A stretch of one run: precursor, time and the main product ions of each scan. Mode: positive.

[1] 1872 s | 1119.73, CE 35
M/Z	1093.26	1087.42	1034.68	994.94	990.59	980.58	920.37	910.19	862.35	653.09	648.47	465.04
Relative	15	21	34	76	100	13	11	27	23	17	17	44

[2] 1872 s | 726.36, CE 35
M/Z	709.66	708.42	707.64	706.43	694.62	691.76	690.16	685.74	667.67	663.43	655.42	628.58	627.54	613.42	609.24	608.19	596.52	583.68	527.29	476.45	473.23	468.89	430.25	413.10	375.42	351.25	267.35	259.34
Relative	13	28	67	24	52	22	39	26	14	13	29	28	100	62	77	19	28	20	17	15	16	24	24	17	35	18	35	15

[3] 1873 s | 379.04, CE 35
M/Z	310.93	309.92
Relative	100	31

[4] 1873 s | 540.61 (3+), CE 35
M/Z	1165.54	994.28	809.56	808.32	737.22	736.61	728.01	725.46	676.97	521.99	510.02	509.23	498.00	491.14	487.70	484.03	482.25	477.16	472.17	456.08	453.93	404.83	341.11	335.03	332.25	327.26	278.40	191.50
Relative	6	7	4	7	3	100	4	4	8	4	13	4	6	9	5	4	12	7	5	4	5	6	7	5	4	7	4	7

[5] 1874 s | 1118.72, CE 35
M/Z	1059.65	809.09	695.32	654.60	561.15	434.34
Relative	100	31	98	25	95	43

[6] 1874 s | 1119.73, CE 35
M/Z	1103.05	1102.23	987.15	957.51	836.83	736.11	650.05
Relative	100	14	13	98	75	31	33

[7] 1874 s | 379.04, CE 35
M/Z	310.96	310.01
Relative	100	31

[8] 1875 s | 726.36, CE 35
M/Z	708.54	707.76	695.64	690.41	689.66	680.21	640.10	631.71	627.38	614.39	613.45	609.21	608.26	596.44	589.89	579.24	572.63	528.99	505.51	487.31	470.47	455.27	446.42	443.96	371.26	353.17	333.21	289.30
Relative	15	100	5	24	8	14	11	30	31	31	34	52	8	10	6	8	5	15	5	26	22	10	6	11	11	20	5	32

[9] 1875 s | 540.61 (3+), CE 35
M/Z	831.34	736.82	626.23	535.26	524.72	523.37	522.19	512.06	506.16	504.06	497.88	494.21	482.42	476.55	471.71	462.19	456.24	440.99	411.60	365.10	327.52	227.13	171.30
Relative	7	36	8	72	74	22	100	43	90	21	50	54	32	36	59	14	21	20	51	29	48	19	32

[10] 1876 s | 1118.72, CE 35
M/Z	1100.87	1100.04	1082.30	1062.83	1042.95	985.49	938.58	857.58	668.21	665.72	649.14	519.22	354.10
Relative	35	100	15	11	15	9	11	42	34	65	13	6	25

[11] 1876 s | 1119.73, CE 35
M/Z	1091.55	1086.99	1012.94	963.39	913.14	903.84	769.92	722.17	683.22	635.51
Relative	100	81	49	60	12	10	52	17	72	43

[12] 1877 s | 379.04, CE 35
M/Z	310.98	309.98
Relative	100	32

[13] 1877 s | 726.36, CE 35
M/Z	710.76	708.39	707.10	689.75	681.55	652.04	641.32	628.52	627.56	616.13	614.35	613.72	613.10	609.24	608.49	596.74	596.07	564.52	540.10	531.22	444.12	432.29	417.13	387.49	371.72	351.93	332.23	295.20
Relative	27	100	45	29	9	13	15	80	57	12	9	39	66	28	20	9	47	13	16	15	12	10	9	10	9	9	23	12

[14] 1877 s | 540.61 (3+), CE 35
M/Z	1223.83	1066.31	921.19	872.56	808.95	736.92	736.30	686.27	681.88	680.01	583.29	582.68	568.24	555.24	529.14	525.60	523.31	522.58	509.93	497.92	496.67	491.69	484.34	456.21	443.19	406.88	405.27	395.42
Relative	3	5	2	3	2	100	72	2	4	11	2	7	2	3	3	7	2	4	4	4	3	8	6	4	4	2	3	3

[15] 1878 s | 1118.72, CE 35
M/Z	1086.55	1054.75	997.56	988.31	920.42	860.36	851.48	699.34	697.50	647.43	598.22	499.13	411.25
Relative	19	19	16	34	13	27	25	15	23	17	100	12	16

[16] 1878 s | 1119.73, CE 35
M/Z	1057.82	956.91	946.29	893.31	828.22	811.48	796.51	732.13	668.14	655.19	485.64
Relative	41	78	67	50	59	78	42	69	27	100	36

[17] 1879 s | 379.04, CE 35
M/Z	310.95	310.00
Relative	100	31

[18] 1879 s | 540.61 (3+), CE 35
M/Z	764.23	736.53	680.60	672.03	526.18	524.47	523.37	512.91	484.02	471.90	461.17	449.16	443.77	427.14	418.38	414.04	396.49	391.41	378.55	366.19	361.38	331.04	310.16	297.81	283.34	280.51	214.01	199.26
Relative	8	85	67	12	50	68	14	16	100	15	28	65	79	23	41	15	11	27	45	59	24	21	28	40	21	43	23	13

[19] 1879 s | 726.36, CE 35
M/Z	726.52	707.67	706.97	704.24	686.29	685.51	646.54	641.30	632.48	628.44	627.14	614.38	613.57	609.25	596.37	585.55	584.44	562.21	546.13	521.41	465.54	460.16	443.40	412.09	402.19	361.23	349.50	313.37
Relative	12	32	13	10	12	16	13	10	17	45	100	14	25	55	22	10	10	9	9	10	36	13	9	7	12	16	11	8

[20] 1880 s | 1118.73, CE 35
M/Z	1082.72	1074.70	1054.52	940.36	836.31	794.42	559.43	486.45	476.30
Relative	42	100	40	70	46	36	67	42	18

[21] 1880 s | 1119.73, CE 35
M/Z	1101.36	1091.37	1061.62	1044.24	1005.69	981.14	957.49	921.22	898.68	895.65	893.37	890.50	837.08	819.27	812.39	795.66	727.75	714.98	710.39	682.19	596.39	590.45	584.47
Relative	35	100	24	24	39	19	54	28	28	32	7	22	44	41	47	53	32	36	19	14	25	26	15

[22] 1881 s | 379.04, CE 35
M/Z	310.92	309.93
Relative	100	32

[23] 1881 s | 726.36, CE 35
M/Z	708.78	708.18	707.49	698.48	686.23	664.41	643.31	640.35	627.49	621.57	614.13	613.37	612.45	609.42	608.68	596.30	572.42	550.40	520.42	478.43	418.06	385.20	372.30	371.02	333.24	295.21	253.36	227.56
Relative	13	100	41	9	20	12	21	14	95	16	9	56	16	36	18	9	15	24	8	12	12	9	12	16	9	18	16	15

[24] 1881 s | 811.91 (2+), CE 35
M/Z	1223.61	1222.77	1221.94	1167.63	1166.59	1165.50	1164.47	1067.50	1066.45	1065.48	995.41	994.47	802.23	794.01	793.18	789.02	788.33	737.49	736.78	728.51	723.11	681.05	680.27	671.77	666.58	665.87	456.20	308.25
Relative	8	6	7	3	14	25	12	6	11	8	5	4	12	16	4	21	14	90	100	5	20	35	64	4	19	4	3	3

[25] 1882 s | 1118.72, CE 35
M/Z	915.71	787.21	710.90	665.22
Relative	100	97	61	92

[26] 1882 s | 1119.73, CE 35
M/Z	1101.47	1055.70	1031.10	910.57	845.49	683.54	607.34	559.17
Relative	17	100	84	28	31	48	59	64

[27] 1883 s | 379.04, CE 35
M/Z	310.94	309.96
Relative	100	29

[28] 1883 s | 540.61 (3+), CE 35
M/Z	736.18	523.17	521.98	511.92	496.61	491.10	479.25	462.07	458.23	450.99	410.00	376.14	355.55	340.93	333.37	327.21	296.91	227.45	209.43
Relative	85	100	18	33	9	10	6	24	17	8	16	16	8	9	8	34	8	32	7

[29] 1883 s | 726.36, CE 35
M/Z	709.33	708.61	707.48	691.42	680.56	672.23	664.47	641.55	628.34	627.43	626.67	614.51	613.77	613.16	609.43	608.23	596.56	570.18	564.10	524.38	480.11	474.36	470.21	397.13	371.32	364.43	333.77	310.58
Relative	21	64	32	21	16	31	17	14	65	26	20	19	47	65	100	31	52	18	17	28	23	20	28	14	25	14	30	18

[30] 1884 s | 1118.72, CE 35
M/Z	1086.40	1080.49	1056.63	1054.10	1007.02	880.17
Relative	95	50	34	100	74	41

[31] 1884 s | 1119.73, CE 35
M/Z	1101.72	1087.25	1076.65	1075.64	1059.42	1055.06	1035.99	957.35	552.41	372.97
Relative	8	76	30	12	22	31	32	17	100	20

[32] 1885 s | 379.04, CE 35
M/Z	310.96	310.08
Relative	100	42

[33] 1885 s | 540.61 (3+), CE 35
M/Z	801.33	754.46	736.55	523.11	522.27	517.88	512.16	509.28	495.35	494.26	490.33	487.67	480.14	472.53	466.19	463.42	456.35	444.40	432.43	405.31	361.39	344.27	311.04	303.90	257.36	179.00
Relative	12	12	17	28	100	43	13	26	14	5	67	36	5	44	9	4	22	3	5	22	7	11	15	13	9	4

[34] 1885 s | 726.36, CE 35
M/Z	708.77	708.11	707.19	697.12	690.01	668.46	646.62	639.05	634.42	631.73	628.52	627.52	622.35	614.51	613.63	612.91	609.21	596.37	563.39	511.16	509.55	501.34	429.40	384.55	371.37	281.24	277.35	255.90
Relative	28	53	32	12	12	18	32	11	25	24	93	90	10	30	70	46	100	54	24	13	24	25	13	14	29	25	29	13

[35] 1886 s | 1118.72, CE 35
M/Z	1054.80	973.34	956.58	808.33	794.45	506.52	505.20
Relative	44	100	86	38	17	78	52

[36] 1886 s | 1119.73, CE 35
M/Z	1101.65	1061.66	1055.09	1001.91	987.37	891.63	877.41	841.37	776.22	683.04	669.56
Relative	7	43	100	18	26	10	20	10	11	9	25

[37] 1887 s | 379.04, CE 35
M/Z	310.94	309.96
Relative	100	33

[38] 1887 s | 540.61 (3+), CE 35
M/Z	872.39	828.61	680.86	523.07	522.31	518.78	509.64	496.23	495.34	483.32	481.10	476.71	467.87	464.22	439.15	430.86	406.67	405.12	395.41	330.32	327.05	323.35	299.40	260.28	254.13	234.42
Relative	12	18	8	21	100	16	11	19	13	8	24	41	5	10	23	76	7	35	8	7	5	9	16	10	19	12

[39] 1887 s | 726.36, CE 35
M/Z	708.42	707.53	703.17	657.27	650.31	646.23	628.23	627.43	615.13	613.11	609.54	608.41	596.18	594.65	585.47	563.23	525.11	499.42	487.26	462.95	456.07	427.05	415.08	376.16	371.82	289.14	276.25	230.03
Relative	100	32	26	10	9	11	39	74	12	38	44	13	55	16	11	9	12	13	24	10	22	10	9	9	21	8	11	9

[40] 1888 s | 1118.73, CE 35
M/Z	1086.50	1082.67	1054.56	987.28	956.02	894.28	857.55	806.19	775.90	665.50	663.99	520.36	372.39
Relative	100	44	90	23	24	20	15	42	30	21	9	9	8

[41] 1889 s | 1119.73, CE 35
M/Z	1095.75	1055.40	1053.46	1051.92	1036.73	1021.28	956.98	910.24	830.07	821.59	757.21	730.55	642.36	622.87	584.24
Relative	100	9	19	17	10	3	4	6	6	11	8	14	10	5	28

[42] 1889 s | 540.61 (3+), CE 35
M/Z	736.37	681.48	523.31	521.98	512.87	509.21	494.48	490.44	482.88	463.11	451.25	448.13	439.58	438.56	434.59	409.12	403.14	377.96	367.14	365.34	343.39	340.94	327.02	310.06	232.40	225.10	221.01	195.12
Relative	57	2	28	100	7	19	11	18	12	7	3	4	3	6	8	2	5	10	10	4	3	3	6	6	9	4	4	7

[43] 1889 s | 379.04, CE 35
M/Z	310.98	309.99
Relative	100	30

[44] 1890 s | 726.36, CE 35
M/Z	708.84	708.18	707.43	680.58	648.14	628.48	627.39	626.10	614.57	613.41	609.54	608.67	596.50	571.26	564.55	554.44	533.33	527.93	515.16	481.27	445.08	429.26	424.06	371.39	363.17	362.54	295.13	259.30
Relative	8	21	48	6	8	13	100	11	9	80	46	20	52	7	22	14	16	10	21	11	12	8	8	46	10	10	11	9

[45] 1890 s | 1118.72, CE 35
M/Z	1054.60	989.34	970.30	956.29	920.33	691.32	667.25	664.36	419.45
Relative	43	84	19	100	13	14	18	22	14

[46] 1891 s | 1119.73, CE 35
M/Z	1101.22	1055.39	1053.44	990.36	975.37	918.45	829.30	795.65	779.32	670.17	654.56	643.37	609.23	582.11	531.32
Relative	7	55	17	100	9	16	50	12	79	27	43	23	9	6	42

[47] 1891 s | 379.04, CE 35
M/Z	310.98	310.00
Relative	100	31

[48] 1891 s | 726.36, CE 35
M/Z	708.34	707.51	706.86	693.82	628.61	627.51	623.99	620.97	614.59	613.57	609.32	608.45	596.47	567.16	528.39	525.16	497.14	473.86	464.44	436.72	426.37	425.32	407.12	376.31	342.55	334.20	322.05	295.31
Relative	51	37	12	32	45	89	17	20	50	70	100	21	45	10	11	20	23	11	9	20	12	15	11	8	12	21	9	13

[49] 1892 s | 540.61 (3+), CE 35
M/Z	736.39	626.77	626.17	560.78	532.70	522.28	512.20	497.81	490.05	484.19	482.83	473.14	471.43	453.54	437.52	430.07	406.94	383.50	379.08	378.32	375.44	369.17	323.51	283.60	276.20	265.18	258.29	231.47
Relative	10	8	9	3	6	100	2	10	8	16	6	6	2	3	9	9	2	2	10	7	2	3	5	5	6	10	1	2

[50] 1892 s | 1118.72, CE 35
M/Z	1100.74	1061.88	1002.61	926.40	829.35	748.29	512.32
Relative	64	94	23	42	100	49	90

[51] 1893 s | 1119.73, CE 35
M/Z	1093.01	1055.29	1008.90	1002.30	916.30	763.99	748.86	583.32	487.36
Relative	24	57	32	51	49	100	37	39	11

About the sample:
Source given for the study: Brassica oleracea var. capitata
Mass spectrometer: LTQ-FT (Thermo Fisher Scientific)
Sample: tissue: leaf; treatment: 6t compost; organism: Brassica oleracea var. capitata
Dataset: Effect of compost for cabbage metabolites
